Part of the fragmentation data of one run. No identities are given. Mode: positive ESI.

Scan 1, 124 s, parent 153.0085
(78.997, 42)
(79.021, 5)
(87.904, 4)
(90.979, 4)
(97.008, 100)
(104.995, 9)
(106.927, 3)
(106.978, 6)
(108.988, 11)
(109.008, 6)
(110.018, 18)
(118.018, 8)
(122.971, 5)
(123.008, 23)
(132.008, 4)
(132.954, 5)
(138.997, 3)
(140.979, 25)
(141.015, 28)
(141.986, 8)
(142.994, 8)
(150.955, 3)

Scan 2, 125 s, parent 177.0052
(76.997, 4)
(77.989, 7)
(79.020, 2)
(86.003, 25)
(87.000, 15)
(87.993, 4)
(91.055, 3)
(95.009, 100)
(96.006, 31)
(97.001, 10)
(104.015, 40)
(105.012, 8)
(106.009, 2)
(106.997, 3)
(108.995, 5)
(116.004, 18)
(117.004, 18)
(118.000, 11)
(125.012, 8)
(126.009, 4)
(138.994, 2)
(147.006, 7)

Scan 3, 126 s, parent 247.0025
(79.020, 5)
(90.904, 15)
(108.912, 4)
(120.909, 4)
(125.002, 12)
(125.969, 10)
(126.926, 5)
(127.991, 5)
(135.924, 7)
(140.997, 31)
(143.012, 42)
(143.983, 67)
(153.893, 30)
(159.007, 100)
(163.026, 4)
(168.918, 27)
(168.991, 36)
(171.904, 40)
(186.928, 53)
(187.002, 80)
(189.914, 13)
(204.941, 8)

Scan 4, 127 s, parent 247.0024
(90.903, 20)
(97.009, 5)
(108.914, 10)
(109.978, 15)
(125.002, 31)
(125.974, 11)
(126.924, 8)
(140.996, 17)
(143.011, 50)
(143.983, 30)
(152.113, 5)
(153.893, 29)
(157.010, 9)
(159.007, 100)
(168.918, 24)
(168.990, 25)
(171.905, 58)
(186.927, 70)
(187.001, 59)
(187.924, 9)
(189.918, 10)
(204.941, 19)

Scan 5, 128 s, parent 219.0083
(78.995, 6)
(82.985, 3)
(90.947, 3)
(97.005, 16)
(99.004, 12)
(110.984, 5)
(117.011, 3)
(120.987, 6)
(125.972, 7)
(139.000, 4)
(140.997, 16)
(143.983, 26)
(146.090, 4)
(152.036, 3)
(157.011, 6)
(158.954, 13)
(159.007, 100)
(161.100, 4)
(163.089, 9)
(163.989, 4)
(177.016, 4)
(178.949, 3)

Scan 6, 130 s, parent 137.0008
(77.001, 4)
(77.987, 22)
(78.979, 5)
(86.003, 29)
(86.992, 94)
(87.898, 3)
(87.930, 5)
(88.000, 8)
(95.010, 100)
(95.998, 58)
(97.003, 16)
(99.005, 4)
(103.989, 7)
(104.014, 50)
(104.910, 3)
(106.009, 3)
(108.011, 6)
(108.999, 3)
(116.004, 40)
(117.994, 4)
(118.990, 3)
(125.011, 9)

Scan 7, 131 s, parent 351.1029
(79.021, 53)
(98.974, 34)
(105.068, 25)
(116.005, 31)
(128.988, 33)
(134.977, 34)
(159.103, 20)
(176.976, 18)
(177.007, 35)
(187.140, 18)
(195.017, 19)
(195.068, 20)
(209.021, 19)
(267.094, 19)
(275.107, 30)
(277.112, 43)
(279.125, 28)
(287.104, 24)
(296.128, 21)
(305.110, 72)
(323.121, 100)
(341.130, 27)

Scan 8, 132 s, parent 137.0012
(76.996, 10)
(77.987, 24)
(78.014, 3)
(78.994, 3)
(86.003, 11)
(86.993, 48)
(87.997, 6)
(92.982, 2)
(95.009, 100)
(95.036, 3)
(95.999, 71)
(97.002, 10)
(99.003, 3)
(102.000, 3)
(102.953, 3)
(104.015, 34)
(107.000, 4)
(107.987, 4)
(109.986, 4)
(116.007, 6)
(116.054, 2)
(125.011, 4)

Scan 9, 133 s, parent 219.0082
(90.001, 4)
(90.981, 4)
(95.005, 6)
(97.009, 12)
(99.003, 9)
(115.053, 4)
(120.986, 6)
(122.989, 3)
(125.975, 6)
(132.043, 5)
(140.996, 28)
(142.984, 5)
(143.930, 6)
(143.984, 48)
(144.990, 4)
(152.978, 5)
(155.059, 4)
(158.953, 10)
(159.008, 100)
(160.007, 6)
(197.031, 4)
(200.999, 18)

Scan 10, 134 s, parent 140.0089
(78.997, 79)
(80.992, 10)
(90.979, 6)
(94.981, 20)
(97.008, 100)
(99.002, 53)
(101.993, 9)
(106.990, 11)
(107.947, 12)
(110.989, 20)
(111.957, 8)
(117.013, 5)
(119.014, 13)
(124.964, 11)
(125.001, 7)

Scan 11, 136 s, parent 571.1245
(79.021, 42)
(155.087, 6)
(157.103, 7)
(158.074, 7)
(159.081, 13)
(167.087, 10)
(168.092, 7)
(175.075, 6)
(183.081, 10)
(184.091, 10)
(185.094, 19)
(187.077, 9)
(197.095, 21)
(213.092, 32)
(214.102, 9)
(215.109, 13)
(241.085, 29)
(257.053, 14)
(295.065, 7)
(323.059, 25)
(341.070, 100)
(342.070, 13)

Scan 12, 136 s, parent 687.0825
(134.982, 13)
(201.042, 16)
(227.025, 16)
(245.033, 47)
(261.048, 17)
(269.009, 14)
(271.067, 16)
(287.024, 55)
(289.071, 29)
(305.039, 100)
(307.083, 21)
(333.065, 18)
(353.035, 28)
(371.040, 15)
(397.030, 41)
(415.037, 47)
(433.043, 16)
(531.069, 12)
(549.073, 31)
(609.080, 54)
(627.090, 100)
(628.093, 17)

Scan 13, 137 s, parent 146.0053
(71.928, 23)
(72.939, 14)
(72.957, 12)
(74.011, 15)
(75.100, 14)
(86.003, 60)
(86.994, 57)
(90.947, 52)
(92.946, 14)
(94.961, 14)
(95.009, 44)
(95.998, 40)
(97.008, 17)
(101.948, 17)
(104.013, 61)
(106.980, 12)
(116.006, 31)
(117.964, 14)
(118.916, 23)
(134.919, 100)
(136.915, 18)
(138.950, 16)

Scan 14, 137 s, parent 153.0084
(78.996, 23)
(79.019, 7)
(94.978, 5)
(96.068, 4)
(97.007, 100)
(101.014, 36)
(104.995, 4)
(107.950, 5)
(108.957, 4)
(109.011, 16)
(110.019, 10)
(118.016, 7)
(119.022, 5)
(122.970, 15)
(123.007, 21)
(123.976, 5)
(127.002, 6)
(132.016, 12)
(139.000, 12)
(140.981, 20)
(141.017, 20)
(141.989, 9)

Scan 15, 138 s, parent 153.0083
(78.011, 6)
(78.997, 31)
(79.023, 18)
(88.991, 6)
(90.949, 11)
(90.981, 9)
(97.008, 100)
(101.014, 33)
(102.095, 10)
(104.993, 19)
(106.974, 6)
(108.990, 31)
(109.011, 12)
(110.020, 18)
(115.022, 16)
(118.016, 29)
(123.009, 15)
(132.012, 8)
(139.001, 18)
(140.981, 24)
(141.012, 27)
(141.988, 12)

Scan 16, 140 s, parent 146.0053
(70.962, 26)
(72.937, 37)
(86.000, 26)
(86.991, 67)
(88.968, 43)
(89.978, 33)
(90.944, 67)
(95.011, 54)
(95.997, 61)
(104.014, 44)
(106.924, 38)
(108.960, 25)
(116.006, 23)
(116.909, 49)
(119.927, 32)
(123.992, 20)
(124.937, 24)
(125.011, 26)
(126.963, 25)
(132.922, 24)
(134.922, 100)
(136.914, 54)

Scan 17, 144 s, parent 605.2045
(110.060, 1)
(170.081, 3)
(196.062, 1)
(280.154, 6)
(281.161, 1)
(293.084, 2)
(296.090, 73)
(297.093, 10)
(298.166, 3)
(299.171, 1)
(314.101, 100)
(315.104, 13)
(316.107, 1)
(364.068, 1)
(603.167, 2)

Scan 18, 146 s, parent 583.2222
(112.039, 9)
(145.065, 8)
(147.044, 2)
(161.057, 2)
(162.096, 2)
(163.076, 27)
(164.081, 3)
(165.055, 8)
(174.068, 2)
(186.093, 2)
(187.078, 6)
(201.092, 2)
(214.087, 52)
(215.073, 14)
(216.076, 5)
(228.100, 2)
(232.097, 3)
(256.098, 5)
(257.079, 3)
(274.107, 100)
(275.109, 13)
(535.215, 2)

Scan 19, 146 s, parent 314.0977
(79.020, 32)
(81.074, 18)
(93.071, 26)
(95.012, 13)
(95.086, 13)
(105.036, 24)
(111.079, 14)
(112.036, 20)
(115.053, 14)
(142.071, 14)
(145.062, 20)
(163.074, 33)
(165.058, 18)
(179.026, 14)
(186.092, 33)
(207.052, 16)
(274.102, 35)
(275.062, 13)
(296.062, 13)
(296.092, 100)
(297.095, 12)
(314.095, 27)

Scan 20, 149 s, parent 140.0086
(78.997, 22)
(88.991, 20)
(90.958, 13)
(90.990, 14)
(91.956, 18)
(97.008, 100)
(97.995, 13)
(99.005, 70)
(104.978, 11)
(107.961, 27)
(109.081, 10)
(110.010, 11)
(115.014, 13)
(119.016, 13)
(123.958, 8)
(124.970, 54)
(126.976, 13)

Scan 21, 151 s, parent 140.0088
(80.991, 43)
(86.989, 9)
(92.971, 7)
(93.982, 10)
(95.030, 5)
(97.007, 100)
(98.955, 8)
(98.985, 15)
(99.002, 84)
(100.996, 8)
(101.994, 10)
(104.959, 6)
(106.955, 12)
(107.947, 11)
(109.014, 10)
(122.951, 6)
(122.989, 5)
(124.965, 39)
(125.003, 6)
(127.990, 13)
(138.004, 6)

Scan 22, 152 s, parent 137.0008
(73.978, 5)
(76.997, 9)
(77.988, 64)
(84.990, 6)
(86.003, 48)
(86.992, 93)
(87.997, 12)
(89.016, 5)
(95.009, 100)
(95.998, 80)
(97.001, 18)
(100.981, 4)
(102.954, 6)
(104.014, 71)
(106.991, 6)
(110.029, 6)
(116.007, 15)
(117.000, 8)
(118.949, 5)
(121.910, 5)
(125.010, 22)
(128.996, 4)

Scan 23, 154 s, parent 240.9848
(84.959, 100)
(90.947, 10)
(98.985, 7)
(102.972, 47)
(106.079, 9)
(115.058, 6)
(120.980, 8)
(125.014, 6)
(134.979, 18)
(136.108, 9)
(138.989, 8)
(152.988, 15)
(159.006, 8)
(161.028, 8)
(162.055, 9)
(162.974, 53)
(171.006, 10)
(180.908, 15)
(180.984, 71)
(198.920, 10)
(198.997, 32)
(203.107, 6)

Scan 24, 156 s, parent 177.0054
(76.997, 5)
(86.003, 29)
(86.995, 15)
(87.998, 5)
(95.009, 100)
(96.005, 29)
(97.005, 5)
(99.000, 2)
(102.953, 2)
(103.994, 4)
(104.014, 50)
(105.012, 10)
(106.012, 3)
(107.000, 3)
(108.996, 9)
(116.005, 24)
(117.004, 19)
(118.000, 10)
(125.011, 12)
(126.008, 7)
(146.009, 5)
(147.005, 5)

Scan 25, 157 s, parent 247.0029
(90.903, 20)
(99.004, 6)
(108.912, 8)
(125.003, 16)
(126.922, 5)
(140.997, 18)
(143.011, 52)
(143.984, 35)
(153.895, 29)
(157.010, 4)
(159.006, 100)
(168.916, 27)
(168.991, 28)
(171.905, 30)
(171.975, 4)
(173.898, 6)
(177.053, 6)
(185.020, 4)
(186.930, 60)
(187.003, 70)
(189.915, 7)
(204.938, 10)

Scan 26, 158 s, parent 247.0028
(90.903, 15)
(97.011, 6)
(99.003, 12)
(108.914, 6)
(109.979, 5)
(125.001, 34)
(126.924, 7)
(140.995, 18)
(143.013, 56)
(143.982, 35)
(152.992, 6)
(153.893, 24)
(159.007, 100)
(168.918, 22)
(168.991, 21)
(171.869, 5)
(171.905, 39)
(173.906, 5)
(186.929, 56)
(187.002, 79)
(189.915, 14)
(204.940, 6)

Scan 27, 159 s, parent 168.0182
(78.015, 7)
(79.005, 6)
(83.990, 6)
(85.968, 7)
(92.992, 20)
(97.014, 5)
(100.001, 77)
(101.004, 44)
(101.998, 100)
(102.970, 8)
(108.017, 95)
(109.006, 32)
(110.008, 30)
(111.001, 22)
(120.981, 19)
(121.984, 8)
(133.988, 7)
(137.012, 7)
(138.018, 34)
(138.992, 13)
(139.998, 14)
(151.997, 5)

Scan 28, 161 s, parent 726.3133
(83.049, 15)
(85.027, 35)
(97.030, 17)
(127.039, 25)
(145.049, 30)
(191.182, 16)
(219.018, 27)
(237.027, 38)
(255.062, 61)
(261.027, 20)
(279.039, 100)
(291.039, 17)
(321.051, 21)
(336.091, 42)
(345.097, 24)
(353.091, 23)
(407.085, 53)
(425.100, 25)
(507.148, 55)
(509.121, 39)
(569.137, 41)
(671.172, 15)

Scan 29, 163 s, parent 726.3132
(83.048, 24)
(85.028, 52)
(127.039, 30)
(145.049, 34)
(189.165, 23)
(201.019, 21)
(219.016, 33)
(237.025, 27)
(242.054, 22)
(255.065, 51)
(279.042, 100)
(321.047, 22)
(336.092, 70)
(353.092, 34)
(407.088, 54)
(425.093, 42)
(426.126, 28)
(507.154, 46)
(509.117, 50)
(555.273, 23)
(569.142, 49)
(671.177, 57)

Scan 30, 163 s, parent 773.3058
(85.028, 30)
(95.085, 20)
(129.056, 17)
(145.051, 27)
(191.181, 29)
(201.165, 21)
(203.178, 37)
(227.000, 18)
(234.988, 63)
(249.184, 18)
(253.000, 19)
(277.003, 98)
(279.010, 16)
(285.007, 31)
(336.092, 21)
(345.027, 40)
(363.046, 20)
(379.023, 19)
(439.359, 50)
(525.091, 100)
(687.150, 44)
(688.150, 23)

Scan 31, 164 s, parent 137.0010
(76.977, 4)
(76.999, 3)
(77.986, 22)
(83.034, 3)
(86.003, 27)
(86.870, 3)
(86.966, 3)
(86.993, 87)
(87.908, 4)
(87.998, 8)
(88.046, 2)
(94.124, 5)
(95.009, 100)
(95.999, 88)
(97.003, 8)
(100.981, 2)
(104.014, 42)
(108.015, 6)
(116.006, 34)
(117.003, 6)
(125.016, 3)
(129.006, 7)

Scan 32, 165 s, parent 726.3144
(111.115, 16)
(113.128, 15)
(145.050, 17)
(201.009, 19)
(246.059, 15)
(249.023, 19)
(261.031, 26)
(279.043, 38)
(281.080, 25)
(285.075, 14)
(287.059, 19)
(291.031, 17)
(293.100, 17)
(336.065, 18)
(336.088, 22)
(363.061, 18)
(407.089, 32)
(509.107, 17)
(543.279, 15)
(671.175, 18)
(687.866, 18)
(726.325, 100)

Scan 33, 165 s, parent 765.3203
(121.103, 7)
(127.039, 16)
(145.051, 17)
(182.038, 9)
(219.018, 10)
(237.034, 16)
(238.033, 9)
(255.050, 10)
(279.041, 26)
(336.091, 18)
(407.083, 46)
(417.131, 8)
(425.098, 11)
(426.124, 14)
(507.148, 10)
(509.121, 12)
(555.270, 15)
(569.138, 17)
(671.171, 18)
(726.327, 100)
(726.826, 56)
(727.329, 19)

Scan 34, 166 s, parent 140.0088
(75.931, 11)
(78.997, 34)
(79.021, 12)
(80.991, 21)
(88.010, 14)
(88.988, 10)
(92.991, 12)
(97.008, 100)
(99.002, 70)
(103.976, 14)
(104.959, 11)
(106.941, 7)
(106.987, 17)
(110.011, 26)
(115.015, 16)
(124.967, 41)
(124.998, 22)
(125.972, 8)
(126.980, 9)
(126.997, 11)
(127.953, 19)
(127.971, 22)

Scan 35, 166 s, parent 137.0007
(73.883, 4)
(74.973, 3)
(76.997, 3)
(77.988, 27)
(80.014, 3)
(83.040, 3)
(86.004, 42)
(86.993, 69)
(87.929, 3)
(89.943, 3)
(94.913, 3)
(95.009, 91)
(95.121, 5)
(95.979, 4)
(96.000, 100)
(99.009, 3)
(104.014, 31)
(108.011, 5)
(114.024, 3)
(116.005, 24)
(124.991, 3)
(125.010, 9)

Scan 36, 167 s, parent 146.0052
(72.934, 24)
(77.987, 9)
(80.023, 8)
(86.993, 31)
(88.966, 10)
(90.947, 10)
(92.951, 8)
(95.009, 100)
(100.940, 6)
(104.016, 8)
(105.006, 7)
(107.950, 8)
(108.956, 14)
(110.958, 6)
(116.915, 16)
(118.928, 10)
(122.936, 8)
(125.009, 8)
(128.949, 6)
(134.919, 24)
(135.918, 9)
(138.946, 6)

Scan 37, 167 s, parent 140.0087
(78.985, 5)
(80.994, 20)
(90.996, 11)
(97.009, 100)
(99.002, 75)
(106.968, 8)
(109.011, 15)
(110.993, 16)
(117.020, 18)
(120.978, 4)
(122.018, 8)
(124.965, 15)
(125.001, 20)
(125.958, 10)
(128.005, 7)
(131.996, 10)

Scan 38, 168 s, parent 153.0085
(74.930, 15)
(76.960, 7)
(78.995, 43)
(79.020, 29)
(88.993, 8)
(90.900, 10)
(92.009, 9)
(97.008, 100)
(101.012, 40)
(104.994, 16)
(106.994, 9)
(108.989, 35)
(109.007, 9)
(110.018, 24)
(118.016, 15)
(123.009, 40)
(123.979, 14)
(127.003, 14)
(140.953, 8)
(140.978, 61)
(141.018, 65)
(141.986, 18)

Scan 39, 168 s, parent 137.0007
(76.993, 2)
(77.986, 22)
(78.995, 2)
(80.012, 4)
(86.003, 19)
(86.993, 54)
(87.927, 3)
(87.999, 15)
(92.995, 2)
(95.010, 100)
(95.998, 41)
(96.943, 3)
(97.004, 11)
(100.935, 2)
(104.014, 39)
(107.005, 3)
(108.009, 2)
(109.986, 2)
(114.009, 2)
(116.007, 17)
(116.995, 5)
(125.011, 6)

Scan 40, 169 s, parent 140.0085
(78.957, 12)
(78.994, 66)
(87.993, 11)
(88.994, 9)
(97.007, 100)
(99.002, 76)
(106.952, 25)
(109.959, 14)
(110.010, 12)
(111.001, 14)
(117.013, 21)
(120.990, 13)
(124.964, 22)
(124.986, 18)
(131.998, 11)

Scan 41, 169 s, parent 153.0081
(71.035, 13)
(74.930, 21)
(78.996, 20)
(79.019, 9)
(91.002, 6)
(97.007, 100)
(100.915, 5)
(101.017, 40)
(104.993, 21)
(106.968, 5)
(108.996, 7)
(109.014, 6)
(110.017, 7)
(111.016, 9)
(118.018, 5)
(118.988, 7)
(123.008, 11)
(132.014, 5)
(140.980, 15)
(141.018, 60)
(141.988, 26)
(143.966, 6)

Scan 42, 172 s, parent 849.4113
(259.078, 3)
(347.096, 100)
(348.101, 12)
(349.097, 1)
(525.323, 1)
(787.430, 5)
(788.435, 3)
(831.408, 1)

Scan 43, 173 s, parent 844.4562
(133.101, 11)
(147.117, 12)
(161.132, 12)
(175.148, 23)
(185.131, 27)
(187.146, 18)
(189.167, 12)
(201.164, 24)
(235.172, 20)
(249.147, 16)
(421.314, 79)
(422.316, 25)
(439.326, 44)
(440.324, 16)
(449.305, 17)
(467.271, 15)
(467.316, 100)
(468.320, 34)
(485.326, 47)
(486.336, 16)
(503.340, 70)
(504.340, 22)

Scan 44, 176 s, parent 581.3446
(79.020, 100)
(95.083, 13)
(105.069, 18)
(107.085, 15)
(133.102, 42)
(145.101, 9)
(147.115, 39)
(159.110, 11)
(163.112, 11)
(175.149, 32)
(187.147, 12)
(201.163, 79)
(203.181, 13)
(221.154, 24)
(237.151, 19)
(247.168, 29)
(421.311, 13)
(422.320, 17)
(439.323, 32)
(440.324, 22)
(441.340, 10)
(467.316, 11)

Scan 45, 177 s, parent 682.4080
(95.084, 30)
(119.084, 34)
(133.099, 35)
(147.116, 79)
(161.131, 25)
(173.132, 29)
(175.147, 100)
(185.131, 25)
(187.148, 40)
(199.149, 28)
(201.164, 80)
(219.176, 44)
(221.153, 97)
(237.150, 24)
(247.168, 28)
(393.313, 56)
(421.314, 61)
(439.314, 79)
(440.319, 22)
(441.340, 23)
(467.314, 37)
(485.329, 62)

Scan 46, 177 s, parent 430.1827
(79.022, 25)
(95.085, 23)
(133.062, 20)
(133.102, 18)
(135.082, 26)
(135.119, 26)
(147.113, 16)
(153.054, 24)
(157.106, 16)
(159.119, 31)
(173.028, 19)
(176.991, 38)
(186.020, 17)
(195.002, 100)
(196.998, 17)
(199.934, 19)
(209.046, 19)
(237.007, 42)
(382.078, 16)
(385.146, 18)
(413.085, 18)
(414.093, 15)

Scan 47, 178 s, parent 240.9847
(80.030, 7)
(84.959, 100)
(89.963, 7)
(95.018, 21)
(96.994, 7)
(102.970, 48)
(105.067, 6)
(107.044, 7)
(109.065, 6)
(112.967, 9)
(118.979, 9)
(120.046, 8)
(120.984, 12)
(125.034, 10)
(134.038, 9)
(134.974, 10)
(152.994, 14)
(155.051, 8)
(162.975, 63)
(180.983, 57)
(181.990, 9)
(198.993, 25)

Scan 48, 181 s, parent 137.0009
(70.993, 5)
(77.000, 7)
(77.987, 20)
(78.992, 11)
(86.003, 26)
(86.993, 78)
(87.995, 15)
(95.009, 100)
(95.091, 3)
(95.998, 69)
(97.003, 3)
(100.002, 4)
(102.005, 3)
(102.952, 7)
(103.938, 4)
(104.014, 48)
(104.932, 3)
(107.000, 6)
(107.987, 4)
(116.007, 34)
(116.995, 3)
(125.011, 17)

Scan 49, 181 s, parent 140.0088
(75.957, 8)
(78.956, 8)
(78.997, 14)
(80.992, 27)
(86.002, 5)
(88.985, 9)
(93.984, 4)
(94.076, 6)
(95.961, 9)
(97.007, 100)
(99.003, 90)
(100.993, 6)
(101.996, 9)
(106.956, 7)
(111.002, 7)
(117.014, 23)
(120.986, 7)
(123.976, 9)
(124.963, 24)
(125.971, 10)
(126.980, 9)
(129.967, 3)

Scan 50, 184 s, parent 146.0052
(72.940, 10)
(77.986, 25)
(86.002, 11)
(86.990, 21)
(87.996, 6)
(88.964, 5)
(90.946, 18)
(95.009, 100)
(95.994, 5)
(99.005, 5)
(100.943, 11)
(100.982, 6)
(103.950, 4)
(104.013, 18)
(105.008, 5)
(108.920, 4)
(116.006, 5)
(116.907, 12)
(134.914, 4)
(135.930, 8)
(136.923, 6)
(138.940, 4)

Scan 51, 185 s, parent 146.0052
(70.958, 26)
(72.935, 21)
(76.997, 18)
(77.989, 40)
(86.005, 100)
(86.993, 45)
(87.905, 14)
(90.948, 32)
(95.007, 97)
(95.998, 36)
(99.009, 13)
(102.949, 15)
(104.015, 92)
(106.977, 11)
(116.009, 28)
(118.918, 11)
(124.939, 14)
(124.953, 13)
(134.920, 48)
(135.923, 20)
(138.962, 11)
(142.911, 14)

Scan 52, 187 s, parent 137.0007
(70.977, 4)
(77.955, 4)
(77.987, 34)
(83.979, 3)
(86.004, 22)
(86.993, 77)
(88.005, 5)
(95.009, 100)
(95.975, 3)
(95.998, 93)
(97.004, 10)
(97.033, 3)
(99.005, 3)
(100.004, 4)
(100.942, 4)
(102.002, 4)
(104.015, 36)
(105.005, 4)
(106.999, 5)
(108.006, 5)
(116.007, 12)
(125.010, 7)

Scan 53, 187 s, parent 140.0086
(78.994, 43)
(79.019, 11)
(80.997, 17)
(88.991, 12)
(95.029, 5)
(97.005, 100)
(98.006, 5)
(98.974, 6)
(99.001, 40)
(101.005, 12)
(101.994, 22)
(109.978, 9)
(117.015, 10)
(118.976, 13)
(118.997, 9)
(119.979, 14)
(124.950, 11)
(125.974, 8)
(129.014, 5)

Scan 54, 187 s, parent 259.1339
(79.021, 46)
(82.976, 7)
(105.070, 6)
(107.085, 9)
(119.079, 6)
(120.089, 8)
(121.063, 9)
(121.100, 8)
(123.083, 9)
(135.115, 12)
(145.098, 11)
(154.956, 6)
(155.984, 11)
(163.113, 18)
(180.903, 10)
(181.123, 100)
(182.127, 8)
(196.960, 7)
(198.976, 6)
(227.057, 7)
(230.048, 8)
(241.199, 6)

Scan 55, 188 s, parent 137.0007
(70.982, 3)
(77.988, 38)
(78.993, 2)
(86.004, 19)
(86.970, 7)
(86.993, 64)
(87.044, 3)
(87.992, 3)
(91.985, 2)
(95.009, 100)
(95.998, 45)
(97.003, 12)
(97.998, 3)
(99.005, 3)
(101.983, 3)
(102.952, 5)
(104.015, 35)
(107.987, 4)
(108.999, 2)
(109.983, 4)
(116.002, 7)
(125.010, 8)

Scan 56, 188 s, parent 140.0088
(78.997, 30)
(80.991, 21)
(88.996, 23)
(97.008, 100)
(99.006, 61)
(106.954, 10)
(107.981, 18)
(108.971, 19)
(109.985, 34)
(110.010, 14)
(114.976, 12)
(115.017, 10)
(117.013, 16)
(118.992, 11)
(122.984, 10)
(124.960, 59)
(125.968, 47)
(126.983, 8)

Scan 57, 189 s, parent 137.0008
(74.972, 3)
(76.998, 16)
(77.987, 24)
(78.983, 4)
(80.011, 5)
(86.003, 51)
(86.993, 56)
(87.998, 12)
(88.041, 3)
(91.984, 4)
(95.009, 100)
(95.999, 74)
(100.993, 3)
(102.950, 3)
(104.014, 63)
(105.006, 10)
(108.011, 7)
(109.001, 4)
(109.987, 3)
(116.005, 16)
(118.945, 3)
(125.009, 5)

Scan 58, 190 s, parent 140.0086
(76.013, 27)
(76.958, 15)
(78.997, 60)
(97.009, 100)
(99.006, 93)
(100.005, 14)
(101.006, 27)
(101.991, 20)
(103.997, 14)
(106.964, 5)
(110.009, 23)
(111.955, 11)
(115.019, 10)
(119.011, 17)
(122.947, 26)
(124.965, 31)
(125.948, 9)
(125.973, 19)

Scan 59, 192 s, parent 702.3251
(73.064, 45)
(117.069, 24)
(143.068, 23)
(143.086, 27)
(157.105, 23)
(169.100, 24)
(171.118, 63)
(173.130, 39)
(183.117, 35)
(185.097, 28)
(197.131, 25)
(201.128, 84)
(209.133, 39)
(211.111, 25)
(261.152, 27)
(281.159, 26)
(291.143, 26)
(297.144, 23)
(309.148, 49)
(327.163, 100)
(387.176, 28)
(405.189, 34)

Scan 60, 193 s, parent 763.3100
(73.064, 62)
(143.069, 36)
(155.084, 32)
(157.102, 42)
(159.117, 32)
(169.101, 36)
(171.115, 35)
(173.132, 51)
(183.117, 58)
(197.134, 42)
(201.128, 58)
(211.109, 46)
(225.127, 29)
(263.145, 33)
(279.138, 31)
(281.156, 38)
(291.141, 33)
(299.162, 33)
(309.148, 74)
(327.161, 100)
(345.174, 37)
(649.291, 35)

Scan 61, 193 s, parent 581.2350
(79.020, 100)
(97.033, 7)
(131.084, 10)
(161.067, 9)
(167.076, 16)
(185.018, 7)
(215.983, 7)
(219.092, 9)
(221.101, 10)
(255.035, 8)
(264.171, 9)
(337.173, 9)
(347.167, 7)
(366.179, 8)
(411.186, 12)
(425.203, 7)
(426.196, 12)
(435.185, 17)
(453.192, 12)
(455.092, 9)
(472.201, 7)
(503.243, 14)

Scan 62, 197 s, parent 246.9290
(78.995, 5)
(90.903, 22)
(97.004, 5)
(108.914, 8)
(109.978, 6)
(125.002, 21)
(125.970, 4)
(140.995, 15)
(143.012, 39)
(143.982, 26)
(144.938, 7)
(153.894, 26)
(159.006, 100)
(168.916, 24)
(168.992, 29)
(171.903, 86)
(171.983, 11)
(186.927, 94)
(187.002, 50)
(189.914, 22)
(194.108, 5)
(204.939, 6)

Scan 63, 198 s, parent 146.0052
(70.953, 19)
(72.922, 20)
(72.937, 65)
(84.946, 20)
(86.003, 72)
(86.997, 21)
(90.948, 36)
(95.010, 59)
(95.971, 18)
(99.013, 23)
(101.939, 17)
(104.013, 100)
(108.961, 52)
(109.987, 22)
(116.005, 20)
(116.909, 23)
(118.925, 17)
(122.995, 18)
(124.990, 18)
(125.015, 32)
(134.920, 36)
(136.915, 30)

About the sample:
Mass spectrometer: Maxis II HD Bruker q-TOF
Sample: run type: standard
Data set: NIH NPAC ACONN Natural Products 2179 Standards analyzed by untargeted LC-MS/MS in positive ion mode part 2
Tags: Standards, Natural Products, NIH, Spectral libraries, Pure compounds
